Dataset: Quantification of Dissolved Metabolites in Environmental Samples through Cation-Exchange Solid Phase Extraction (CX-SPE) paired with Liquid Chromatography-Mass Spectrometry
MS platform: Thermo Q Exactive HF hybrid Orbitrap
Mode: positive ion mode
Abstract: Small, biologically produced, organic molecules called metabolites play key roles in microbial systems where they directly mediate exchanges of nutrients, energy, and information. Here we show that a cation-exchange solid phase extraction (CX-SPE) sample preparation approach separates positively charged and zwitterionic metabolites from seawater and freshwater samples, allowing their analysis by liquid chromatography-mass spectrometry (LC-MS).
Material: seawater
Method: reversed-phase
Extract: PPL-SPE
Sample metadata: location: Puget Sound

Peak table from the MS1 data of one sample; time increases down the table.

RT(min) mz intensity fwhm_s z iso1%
0.70 325.792 3.6e5 2 - -
0.70 544.691 3.1e5 1 - -
0.70 329.787 2.9e5 2 - -
0.70 227.878 2.8e5 2 - -
0.70 339.898 2.8e5 2 - -
0.70 567.716 2.8e5 1 - -
0.70 297.817 2.7e5 2 - -
0.70 299.814 2.5e5 2 - -
0.70 387.746 2.5e5 2 - -
0.70 148.993 2.4e5 2 - -
0.70 443.707 2.4e5 2 - -
0.70 528.685 2.2e5 1 - -
0.70 384.792 2.2e5 1 - -
0.70 239.858 2.0e5 2 - -
0.70 383.751 2.0e5 1 - -
0.70 445.704 1.9e5 2 - -
0.70 357.773 1.9e5 1 - -
0.70 181.899 1.6e5 1 - -
0.70 224.876 1.2e5 2 - -
0.71 536.776 4.6e5 1 - -
0.71 538.773 4.6e5 1 - -
0.71 354.809 4.4e5 2 - -
0.71 480.814 4.3e5 1 - -
0.71 569.713 4.0e5 1 - -
0.71 412.768 4.0e5 1 - -
0.71 269.831 3.8e5 2 - -
0.71 312.856 3.7e5 1 - -
0.71 324.836 3.6e5 1 - -
0.71 437.102 3.6e5 4 - -
0.71 563.795 3.5e5 1 - -
0.71 150.113 3.5e5 2 - -
0.71 352.811 3.4e5 1 - -
0.71 520.083 3.3e5 2 - -
0.71 513.751 3.1e5 1 - -
0.71 309.934 3.1e5 2 - -
0.71 366.917 3.0e5 2 - -
0.71 470.726 2.8e5 1 - -
0.71 351.855 2.8e5 1 - -
0.71 267.834 2.6e5 2 - -
0.71 422.856 2.5e5 1 - -
